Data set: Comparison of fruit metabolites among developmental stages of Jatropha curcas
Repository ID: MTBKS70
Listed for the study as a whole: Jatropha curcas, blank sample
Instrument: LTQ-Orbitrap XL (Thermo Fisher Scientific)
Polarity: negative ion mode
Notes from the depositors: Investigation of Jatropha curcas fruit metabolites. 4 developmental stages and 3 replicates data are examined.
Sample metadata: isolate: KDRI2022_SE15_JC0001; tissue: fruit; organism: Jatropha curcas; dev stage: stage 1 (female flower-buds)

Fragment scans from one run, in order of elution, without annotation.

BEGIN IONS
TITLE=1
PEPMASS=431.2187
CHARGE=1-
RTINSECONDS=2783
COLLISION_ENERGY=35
152.9750 999
170.9942 71
END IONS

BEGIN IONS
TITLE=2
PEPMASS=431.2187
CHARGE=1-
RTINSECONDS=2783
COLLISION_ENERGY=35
152.9784 999
154.0047 162
171.0128 65
172.0644 20
END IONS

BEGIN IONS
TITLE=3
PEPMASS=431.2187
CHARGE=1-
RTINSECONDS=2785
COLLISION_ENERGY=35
152.9747 999
171.0457 79
END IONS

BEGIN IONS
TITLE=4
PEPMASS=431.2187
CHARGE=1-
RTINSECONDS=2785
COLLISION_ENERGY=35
152.9775 999
154.0558 176
171.0559 78
END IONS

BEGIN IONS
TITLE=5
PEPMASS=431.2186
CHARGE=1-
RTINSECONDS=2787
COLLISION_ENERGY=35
152.9791 999
171.0821 85
END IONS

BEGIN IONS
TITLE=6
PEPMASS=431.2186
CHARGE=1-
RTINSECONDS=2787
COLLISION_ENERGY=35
152.9396 999
154.0616 176
171.0059 70
END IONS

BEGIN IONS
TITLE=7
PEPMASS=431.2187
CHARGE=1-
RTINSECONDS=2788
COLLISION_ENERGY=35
152.9824 999
170.9759 77
END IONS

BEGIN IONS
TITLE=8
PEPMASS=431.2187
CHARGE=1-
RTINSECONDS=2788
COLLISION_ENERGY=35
152.9718 999
154.0088 148
171.0907 76
END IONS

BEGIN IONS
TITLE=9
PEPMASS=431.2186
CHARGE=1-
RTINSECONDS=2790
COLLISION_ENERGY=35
152.9808 999
170.9507 78
END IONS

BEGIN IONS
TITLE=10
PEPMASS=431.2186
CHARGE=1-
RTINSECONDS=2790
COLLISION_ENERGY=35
152.9531 999
154.0792 184
171.0420 82
END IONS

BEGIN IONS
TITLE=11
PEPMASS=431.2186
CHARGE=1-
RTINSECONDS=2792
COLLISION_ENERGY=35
153.0108 999
170.9860 83
END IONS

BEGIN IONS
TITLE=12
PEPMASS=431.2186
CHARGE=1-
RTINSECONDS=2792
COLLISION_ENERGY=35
152.9894 999
154.0603 180
171.0370 76
END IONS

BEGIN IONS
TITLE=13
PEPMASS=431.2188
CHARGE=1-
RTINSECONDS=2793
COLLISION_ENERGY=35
152.9980 999
171.0670 79
END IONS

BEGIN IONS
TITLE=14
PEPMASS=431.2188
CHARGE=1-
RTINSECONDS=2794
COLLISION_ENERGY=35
152.9977 999
154.0781 161
171.0188 69
END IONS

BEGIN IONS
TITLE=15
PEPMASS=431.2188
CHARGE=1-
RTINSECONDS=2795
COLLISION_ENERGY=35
153.0032 999
171.0839 76
END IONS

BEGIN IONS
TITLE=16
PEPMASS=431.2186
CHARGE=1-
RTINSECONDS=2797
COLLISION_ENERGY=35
152.9608 999
171.0093 76
END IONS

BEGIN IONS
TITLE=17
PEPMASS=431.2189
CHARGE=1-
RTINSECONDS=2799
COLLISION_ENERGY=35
152.9998 999
171.0512 74
END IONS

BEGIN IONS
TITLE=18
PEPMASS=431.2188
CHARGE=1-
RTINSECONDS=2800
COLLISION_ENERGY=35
152.9825 999
170.9867 80
END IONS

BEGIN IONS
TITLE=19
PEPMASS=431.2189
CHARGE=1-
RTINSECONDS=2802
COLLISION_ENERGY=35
152.9853 999
171.0695 72
END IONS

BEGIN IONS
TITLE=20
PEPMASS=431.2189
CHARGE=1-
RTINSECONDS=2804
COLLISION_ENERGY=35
152.9780 999
171.0080 77
END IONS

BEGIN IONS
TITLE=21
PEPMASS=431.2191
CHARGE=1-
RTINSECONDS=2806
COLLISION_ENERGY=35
152.9614 999
171.1033 81
END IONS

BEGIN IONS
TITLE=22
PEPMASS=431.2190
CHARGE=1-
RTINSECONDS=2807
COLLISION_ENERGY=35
153.0123 999
170.9604 71
END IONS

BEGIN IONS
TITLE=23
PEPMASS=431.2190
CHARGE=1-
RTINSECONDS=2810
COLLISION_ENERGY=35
152.9636 999
171.0085 83
END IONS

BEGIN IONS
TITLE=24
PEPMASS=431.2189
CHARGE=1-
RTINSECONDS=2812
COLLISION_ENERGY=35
150.9677 21
152.9939 999
170.9957 76
END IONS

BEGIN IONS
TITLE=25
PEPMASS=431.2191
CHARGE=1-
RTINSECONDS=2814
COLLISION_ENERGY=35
152.9943 999
171.0758 86
END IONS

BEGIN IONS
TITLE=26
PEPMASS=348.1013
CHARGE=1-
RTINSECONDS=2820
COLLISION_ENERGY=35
207.1224 999
304.0921 900
END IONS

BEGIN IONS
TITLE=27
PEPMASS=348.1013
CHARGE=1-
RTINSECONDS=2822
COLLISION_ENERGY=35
207.0414 999
304.1176 822
END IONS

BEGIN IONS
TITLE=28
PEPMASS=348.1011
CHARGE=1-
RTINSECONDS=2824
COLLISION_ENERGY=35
207.0490 999
304.0698 866
END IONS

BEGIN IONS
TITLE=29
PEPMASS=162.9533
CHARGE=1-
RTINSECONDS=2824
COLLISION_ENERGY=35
118.9333 117
125.0207 999
127.0595 829
END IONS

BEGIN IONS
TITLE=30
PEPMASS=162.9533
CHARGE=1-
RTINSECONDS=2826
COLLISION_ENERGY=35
125.0978 684
126.9065 999
135.1373 22
145.1062 28
END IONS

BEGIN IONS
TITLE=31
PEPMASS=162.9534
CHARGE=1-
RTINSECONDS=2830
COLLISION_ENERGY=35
119.0276 56
125.0047 864
127.0319 999
END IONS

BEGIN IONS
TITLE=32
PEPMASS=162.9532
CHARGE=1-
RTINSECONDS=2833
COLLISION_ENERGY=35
119.1311 57
124.9271 772
127.0753 999
END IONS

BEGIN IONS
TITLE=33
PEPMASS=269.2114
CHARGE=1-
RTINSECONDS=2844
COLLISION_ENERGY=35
223.1835 999
251.2223 43
END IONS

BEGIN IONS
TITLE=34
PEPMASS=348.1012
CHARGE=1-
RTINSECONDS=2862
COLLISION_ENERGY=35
207.0752 999
304.0837 860
END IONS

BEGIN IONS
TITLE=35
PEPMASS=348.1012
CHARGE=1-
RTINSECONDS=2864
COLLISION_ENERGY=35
207.0862 999
304.0526 819
END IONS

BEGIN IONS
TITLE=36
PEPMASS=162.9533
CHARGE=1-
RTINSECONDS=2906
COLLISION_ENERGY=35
119.0286 42
124.9749 707
126.9754 999
END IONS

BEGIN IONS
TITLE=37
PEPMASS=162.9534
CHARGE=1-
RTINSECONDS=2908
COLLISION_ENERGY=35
121.1373 37
125.0184 999
127.0451 735
END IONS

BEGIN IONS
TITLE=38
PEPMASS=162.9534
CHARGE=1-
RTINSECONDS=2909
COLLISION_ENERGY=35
118.6206 28
124.9774 999
126.9964 938
162.9570 506
END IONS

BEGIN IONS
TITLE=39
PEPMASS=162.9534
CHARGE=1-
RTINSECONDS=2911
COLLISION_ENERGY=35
119.1146 53
124.9577 574
127.0780 999
142.9935 38
END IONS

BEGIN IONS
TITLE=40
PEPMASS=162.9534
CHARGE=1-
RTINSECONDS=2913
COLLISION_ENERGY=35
125.0480 983
127.0166 999
END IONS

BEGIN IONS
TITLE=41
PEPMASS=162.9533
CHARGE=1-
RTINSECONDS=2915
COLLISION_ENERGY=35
89.0091 26
125.0603 965
127.0422 999
136.0908 31
END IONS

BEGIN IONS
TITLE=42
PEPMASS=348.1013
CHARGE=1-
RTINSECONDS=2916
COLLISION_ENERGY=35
207.1070 999
304.0522 876
END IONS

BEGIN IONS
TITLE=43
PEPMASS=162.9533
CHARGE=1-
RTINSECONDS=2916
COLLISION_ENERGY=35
125.0015 905
126.9765 999
END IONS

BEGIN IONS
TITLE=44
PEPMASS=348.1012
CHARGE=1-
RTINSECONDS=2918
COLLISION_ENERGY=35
207.0607 999
304.0756 948
END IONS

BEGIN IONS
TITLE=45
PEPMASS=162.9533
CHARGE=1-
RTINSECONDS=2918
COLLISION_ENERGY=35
124.9322 999
127.0415 969
134.2505 29
END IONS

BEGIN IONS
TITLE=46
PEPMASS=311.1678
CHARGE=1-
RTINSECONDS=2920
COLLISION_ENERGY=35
170.1043 40
183.0209 999
184.0832 59
197.0255 44
225.0319 21
226.1128 32
240.1612 22
247.2873 29
END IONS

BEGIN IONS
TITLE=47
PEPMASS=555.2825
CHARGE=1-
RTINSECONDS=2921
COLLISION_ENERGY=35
165.0930 84
182.9622 48
207.0423 104
224.9745 999
243.1373 151
299.0218 450
317.0857 49
END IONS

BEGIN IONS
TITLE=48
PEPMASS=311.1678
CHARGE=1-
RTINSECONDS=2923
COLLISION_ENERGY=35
170.1122 47
182.9752 999
184.0536 46
197.0932 53
225.1591 24
226.0709 24
247.2281 37
END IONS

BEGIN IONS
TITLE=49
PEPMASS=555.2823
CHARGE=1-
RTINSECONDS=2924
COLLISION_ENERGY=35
165.0351 64
183.1517 31
207.0732 103
225.0298 999
243.1027 115
255.2401 197
299.0375 430
317.1085 41
END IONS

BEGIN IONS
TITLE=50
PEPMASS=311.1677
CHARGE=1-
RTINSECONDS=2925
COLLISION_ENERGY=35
170.0907 35
183.0273 999
184.0240 54
197.0837 47
225.1213 29
226.1944 23
247.2198 30
END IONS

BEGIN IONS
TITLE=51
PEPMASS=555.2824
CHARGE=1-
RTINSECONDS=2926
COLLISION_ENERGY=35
164.9767 76
183.0623 34
207.0041 131
224.9957 999
243.0280 116
255.3093 186
299.1381 462
317.0997 36
END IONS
